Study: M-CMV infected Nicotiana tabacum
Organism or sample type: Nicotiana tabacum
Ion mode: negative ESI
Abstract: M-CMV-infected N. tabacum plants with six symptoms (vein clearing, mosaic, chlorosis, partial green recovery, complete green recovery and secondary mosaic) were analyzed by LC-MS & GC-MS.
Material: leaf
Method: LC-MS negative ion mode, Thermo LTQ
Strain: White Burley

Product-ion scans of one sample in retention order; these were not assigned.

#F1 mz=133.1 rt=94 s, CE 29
{"ions": [[114.9, 1], [132.8, 100]]}

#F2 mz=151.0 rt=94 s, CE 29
{"ions": [[50.4, 1], [58.6, 2], [88.7, 7], [98.9, 18], [99.9, 10], [100.9, 3], [107.0, 4], [107.8, 3], [108.9, 1], [112.8, 2], [118.8, 12], [121.1, 6], [121.9, 11], [123.0, 5], [123.8, 2], [129.4, 2], [130.9, 4], [132.0, 4], [132.9, 27], [134.1, 2], [136.0, 7], [151.0, 100]]}

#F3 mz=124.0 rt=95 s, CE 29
{"ions": [[61.8, 100], [78.7, 3], [79.7, 77], [103.8, 3], [104.9, 11], [124.0, 22]]}

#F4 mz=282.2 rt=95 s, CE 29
{"ions": [[133.0, 3], [149.9, 100], [151.0, 6]]}

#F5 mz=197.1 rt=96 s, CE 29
{"ions": [[61.6, 100], [151.9, 3], [180.9, 4]]}

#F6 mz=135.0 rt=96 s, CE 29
{"ions": [[133.9, 100], [134.9, 6]]}

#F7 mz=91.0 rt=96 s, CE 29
{"ions": [[71.9, 1], [76.9, 1], [90.7, 100]]}

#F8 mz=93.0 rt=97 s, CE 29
{"ions": [[72.9, 1], [73.9, 1], [92.8, 100]]}

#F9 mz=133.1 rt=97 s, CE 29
{"ions": [[115.0, 2], [132.9, 100]]}

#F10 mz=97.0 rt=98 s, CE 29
{"ions": [[52.7, 3], [69.1, 1], [96.7, 100]]}

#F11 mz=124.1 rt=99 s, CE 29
{"ions": [[61.8, 100], [79.1, 18], [79.7, 70], [91.9, 3], [104.0, 6], [104.7, 11], [105.9, 3], [123.8, 25]]}

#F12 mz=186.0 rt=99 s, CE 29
{"ions": [[89.8, 13], [90.8, 22], [91.7, 31], [92.9, 20], [110.6, 9], [115.8, 13], [116.8, 8], [121.8, 13], [122.8, 19], [123.8, 31], [124.9, 31], [141.0, 16], [143.0, 8], [145.8, 9], [147.0, 53], [147.9, 47], [148.9, 11], [155.0, 12], [166.0, 29], [167.0, 100], [168.0, 47], [186.2, 9]]}

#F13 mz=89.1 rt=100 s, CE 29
{"ions": [[87.9, 20], [88.8, 100]]}

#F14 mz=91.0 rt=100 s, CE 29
{"ions": [[89.0, 1], [90.8, 100]]}

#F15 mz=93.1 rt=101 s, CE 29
{"ions": [[62.0, 1], [92.7, 100]]}

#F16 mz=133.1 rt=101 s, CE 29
{"ions": [[114.8, 3], [132.9, 100]]}

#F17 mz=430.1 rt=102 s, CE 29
{"ions": [[135.8, 100], [136.9, 7], [142.9, 3], [178.9, 11], [189.9, 6], [207.8, 27], [249.9, 8], [358.0, 2], [411.1, 4], [412.2, 15], [413.3, 2]]}

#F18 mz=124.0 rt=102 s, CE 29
{"ions": [[61.8, 100], [79.6, 82], [91.9, 3], [92.8, 2], [104.0, 5], [104.9, 8], [105.8, 2], [123.8, 23]]}

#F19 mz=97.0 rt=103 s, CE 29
{"ions": [[52.7, 2], [96.7, 100]]}

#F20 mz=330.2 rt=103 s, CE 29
{"ions": [[133.9, 4], [134.9, 3], [312.0, 100], [313.1, 15]]}

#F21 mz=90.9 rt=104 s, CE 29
{"ions": [[58.9, 1], [90.7, 100]]}

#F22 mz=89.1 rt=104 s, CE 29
{"ions": [[74.8, 1], [88.8, 100]]}

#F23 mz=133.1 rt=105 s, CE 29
{"ions": [[114.8, 3], [132.8, 100]]}

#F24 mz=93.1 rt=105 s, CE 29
{"ions": [[60.8, 1], [92.7, 100]]}

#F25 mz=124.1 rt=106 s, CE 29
{"ions": [[61.8, 100], [79.2, 33], [79.9, 51], [91.9, 3], [103.8, 3], [104.8, 11], [105.8, 2], [123.7, 26]]}

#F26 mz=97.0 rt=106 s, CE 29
{"ions": [[52.8, 3], [96.7, 100]]}

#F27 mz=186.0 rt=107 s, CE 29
{"ions": [[89.0, 9], [89.8, 12], [90.8, 15], [91.8, 16], [92.9, 14], [115.9, 21], [117.0, 9], [121.0, 7], [121.9, 16], [123.0, 16], [123.9, 31], [125.0, 30], [141.1, 24], [145.9, 9], [147.0, 60], [148.0, 40], [148.9, 10], [154.8, 8], [166.0, 44], [166.8, 100], [168.0, 33], [186.1, 10]]}

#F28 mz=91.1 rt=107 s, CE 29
{"ions": [[58.9, 1], [59.9, 1], [61.0, 1], [71.9, 1], [76.9, 1], [90.8, 100]]}

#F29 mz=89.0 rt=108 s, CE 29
{"ions": [[74.9, 1], [88.8, 100]]}

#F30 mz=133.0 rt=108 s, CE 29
{"ions": [[115.0, 3], [133.0, 100]]}

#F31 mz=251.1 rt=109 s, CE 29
{"ions": [[100.8, 10], [112.7, 5], [142.9, 3], [159.0, 4], [160.8, 100], [227.5, 4]]}

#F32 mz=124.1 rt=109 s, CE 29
{"ions": [[61.7, 100], [79.0, 12], [79.7, 73], [91.9, 4], [92.9, 3], [104.1, 5], [104.8, 10], [105.7, 2]]}

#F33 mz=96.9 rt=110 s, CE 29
{"ions": [[52.7, 3], [96.6, 100]]}

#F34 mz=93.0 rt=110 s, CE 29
{"ions": [[60.1, 1], [92.8, 100]]}

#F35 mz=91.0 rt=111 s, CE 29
{"ions": [[71.0, 1], [90.7, 100]]}

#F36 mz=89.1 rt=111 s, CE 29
{"ions": [[74.8, 1], [88.9, 100]]}

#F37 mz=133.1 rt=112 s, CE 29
{"ions": [[114.8, 2], [132.9, 100]]}

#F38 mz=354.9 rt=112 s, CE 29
{"ions": [[311.1, 100]]}

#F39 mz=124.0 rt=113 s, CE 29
{"ions": [[61.7, 100], [79.5, 76], [91.9, 2], [92.8, 2], [103.8, 5], [104.9, 14], [123.9, 21]]}

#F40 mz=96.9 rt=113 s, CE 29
{"ions": [[52.7, 3], [96.7, 100]]}

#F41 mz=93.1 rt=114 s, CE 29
{"ions": [[79.0, 1], [91.1, 1], [92.8, 100]]}

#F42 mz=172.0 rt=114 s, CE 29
{"ions": [[72.9, 2], [153.0, 34], [154.0, 63], [172.0, 100]]}

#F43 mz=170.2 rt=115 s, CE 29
{"ions": [[71.9, 4], [152.0, 48], [153.0, 100], [154.0, 4], [169.9, 29]]}

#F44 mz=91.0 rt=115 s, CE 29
{"ions": [[70.9, 1], [90.8, 100]]}

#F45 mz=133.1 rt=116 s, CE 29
{"ions": [[114.9, 4], [132.8, 100]]}

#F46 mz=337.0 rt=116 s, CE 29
{"ions": [[162.9, 7], [190.9, 100], [192.0, 3], [249.1, 4]]}

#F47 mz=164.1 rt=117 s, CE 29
{"ions": [[71.8, 2], [146.9, 100], [148.0, 5], [163.9, 74]]}

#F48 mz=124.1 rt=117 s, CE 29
{"ions": [[61.7, 100], [79.0, 20], [79.8, 62], [92.7, 3], [104.8, 10], [105.7, 4], [123.7, 17]]}

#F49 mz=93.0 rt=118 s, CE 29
{"ions": [[59.9, 1], [60.9, 1], [92.7, 100]]}

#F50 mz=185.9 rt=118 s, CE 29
{"ions": [[88.8, 8], [89.9, 7], [90.7, 9], [91.8, 20], [92.8, 14], [115.9, 13], [121.8, 20], [123.0, 17], [123.9, 27], [124.9, 34], [136.0, 9], [140.7, 26], [145.8, 12], [146.9, 36], [147.9, 39], [148.9, 9], [153.1, 6], [155.0, 9], [155.9, 7], [165.9, 26], [166.9, 100], [168.0, 45]]}

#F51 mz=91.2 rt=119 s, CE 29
{"ions": [[59.9, 20], [71.9, 16], [88.9, 100]]}

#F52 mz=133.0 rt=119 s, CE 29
{"ions": [[88.9, 1], [114.7, 3], [132.8, 100]]}

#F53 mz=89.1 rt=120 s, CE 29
{"ions": [[76.0, 100]]}

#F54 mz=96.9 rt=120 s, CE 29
{"ions": [[52.7, 3], [96.7, 100]]}

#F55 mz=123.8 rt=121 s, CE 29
{"ions": [[61.7, 100], [79.6, 69], [91.8, 3], [103.8, 4], [104.9, 12], [123.8, 30]]}

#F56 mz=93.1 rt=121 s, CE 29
{"ions": [[91.9, 7], [92.7, 100]]}

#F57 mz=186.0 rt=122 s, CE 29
{"ions": [[89.9, 3], [91.9, 5], [92.8, 3], [115.8, 4], [116.8, 4], [121.9, 7], [122.8, 5], [123.9, 14], [125.0, 100], [125.9, 6], [141.0, 11], [141.9, 5], [146.0, 4], [146.9, 11], [148.0, 15], [149.0, 5], [154.9, 4], [165.9, 9], [166.9, 35], [167.9, 15], [168.9, 5], [186.2, 9]]}

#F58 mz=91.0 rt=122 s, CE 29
{"ions": [[72.9, 1], [90.7, 100]]}

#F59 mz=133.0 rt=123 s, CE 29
{"ions": [[114.9, 3], [132.8, 100]]}

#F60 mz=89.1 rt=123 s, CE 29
{"ions": [[74.7, 2], [88.8, 100]]}
